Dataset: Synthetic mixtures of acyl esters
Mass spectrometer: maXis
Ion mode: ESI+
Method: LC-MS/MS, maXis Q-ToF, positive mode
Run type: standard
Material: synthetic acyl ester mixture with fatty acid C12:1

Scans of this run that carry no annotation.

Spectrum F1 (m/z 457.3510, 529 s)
457.2744 3
457.3481 100

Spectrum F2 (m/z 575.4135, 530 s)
245.2251 5
324.2783 3
573.4023 4
575.4137 100

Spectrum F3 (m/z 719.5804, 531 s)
282.2794 7
434.3330 5
451.3445 5
504.4172 8
518.4272 15
521.4211 28
522.4184 6
715.5830 7
716.5887 87
717.5923 23
719.5786 100

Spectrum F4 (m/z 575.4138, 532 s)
321.1522 3
575.4142 100

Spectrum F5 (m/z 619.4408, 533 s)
364.3593 4
540.0126 6
616.5878 9
617.4166 7
617.5886 4
619.4396 100

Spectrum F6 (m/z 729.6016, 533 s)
529.4228 9
546.4490 11
601.5125 4
727.5905 20
729.6018 100

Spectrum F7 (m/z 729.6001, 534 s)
295.1541 2
447.3481 3
546.4429 4
547.4528 3
601.5117 3
659.5270 3
726.6016 3
727.5931 11
729.6030 100

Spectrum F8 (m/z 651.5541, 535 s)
167.1454 3
179.1061 3
181.0841 4
181.1604 6
195.1786 3
648.5347 3
649.3658 4
649.4497 31
651.5557 100

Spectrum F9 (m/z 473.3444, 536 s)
471.3358 6
473.3440 100

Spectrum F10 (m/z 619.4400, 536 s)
393.9758 4
477.9792 4
540.0051 9
616.5814 8
617.4368 4
617.5766 5
619.4394 100

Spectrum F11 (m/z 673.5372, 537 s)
197.0801 1
363.2484 4
377.2663 2
405.2961 1
419.3116 2
433.3291 1
447.3451 1
475.3142 1
475.3737 14
476.3770 4
477.3911 3
560.4793 2
631.4904 2
632.4901 2
671.3458 1
673.5369 100

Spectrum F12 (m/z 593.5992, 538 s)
310.3083 5
323.3427 5
324.3269 100
325.3279 22
326.3308 5
328.3204 6
341.3522 100
342.3522 23
343.3562 3
352.3587 36
353.3620 6
590.4160 5
591.4283 5
593.5955 24

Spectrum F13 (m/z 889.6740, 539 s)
691.5061 11
692.5220 6
693.5034 4
887.6431 6
889.6730 100

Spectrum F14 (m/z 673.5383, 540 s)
195.1005 1
221.1550 1
363.2499 3
377.2660 2
378.2758 1
391.2825 1
405.2963 1
433.3301 1
447.3417 1
475.3751 13
476.3799 5
477.3878 1
559.4725 1
560.4753 1
631.4906 2
632.4979 1
673.5378 100

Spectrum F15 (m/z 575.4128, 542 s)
191.0686 2
253.1465 2
255.1206 2
573.3306 2
573.4117 4
573.4891 8
575.4122 100

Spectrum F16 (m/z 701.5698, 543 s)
347.2957 1
363.2470 2
364.2597 1
377.2659 18
378.2704 5
379.2713 1
461.3573 2
475.3726 1
503.4077 7
504.4123 3
505.4126 1
659.5149 1
699.5505 1
701.5698 100

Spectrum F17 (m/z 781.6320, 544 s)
253.0995 2
303.2330 4
304.2338 2
351.1481 2
501.3923 19
502.3958 6
583.4711 20
584.4709 9
585.4722 3
778.4396 2
778.5629 2
778.6216 11
779.6227 6
781.6340 100

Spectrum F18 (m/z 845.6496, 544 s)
237.1054 2
255.1166 2
647.4873 30
648.4902 10
649.5009 2
842.6558 2
842.7097 2
843.6405 2
845.6504 100

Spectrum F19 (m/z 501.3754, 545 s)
181.0793 5
209.1122 4
211.0974 5
445.3315 4
499.3445 4
501.3736 100

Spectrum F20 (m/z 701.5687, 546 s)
377.2657 6
378.2686 2
461.3607 2
475.3768 3
476.3759 1
503.4067 11
504.4088 4
505.4142 1
659.5211 1
701.5687 100

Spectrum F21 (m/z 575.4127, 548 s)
177.0885 3
240.2337 2
573.3965 4
573.4843 12
575.4115 100

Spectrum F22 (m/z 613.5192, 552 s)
195.0994 7
253.1056 7
295.1524 6
329.1604 7
345.2763 14
610.4903 10
611.5046 5
613.5223 100

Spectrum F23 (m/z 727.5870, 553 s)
221.1148 1
221.1515 1
237.1109 2
303.2286 1
329.1522 1
391.2832 6
401.3036 2
405.2991 14
406.3081 3
501.3910 3
502.3939 2
517.4276 1
529.4233 12
530.4253 9
531.4415 2
725.6096 6
725.6743 6
727.5861 100

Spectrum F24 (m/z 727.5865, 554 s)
237.1107 1
243.1353 1
255.1198 1
294.2568 1
345.2776 1
391.2807 5
392.2854 2
401.2988 3
405.2986 15
406.3012 5
501.3840 2
502.3954 1
529.4251 20
530.4277 8
531.4338 2
686.5496 1
725.6119 3
727.5865 100

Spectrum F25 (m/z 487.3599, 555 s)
195.0997 3
255.1209 2
487.3616 100

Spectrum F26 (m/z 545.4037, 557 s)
153.0492 3
542.3039 3
543.3877 4
545.4047 100

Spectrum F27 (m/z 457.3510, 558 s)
457.3495 100

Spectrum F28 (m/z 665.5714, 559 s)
153.1327 3
163.1476 5
199.1696 4
470.4344 15
471.4377 5
662.5452 6
663.4683 66
663.5536 5
665.5707 100

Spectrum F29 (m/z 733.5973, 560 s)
461.3600 10
462.3624 8
475.3688 7
476.3798 9
477.3860 4
729.6020 9
730.6055 100
731.6102 34
733.5952 26

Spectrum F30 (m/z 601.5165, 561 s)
195.0981 5
255.1215 4
277.2178 2
278.2122 3
329.1602 3
347.2899 11
348.3001 3
599.4150 3
601.5197 100
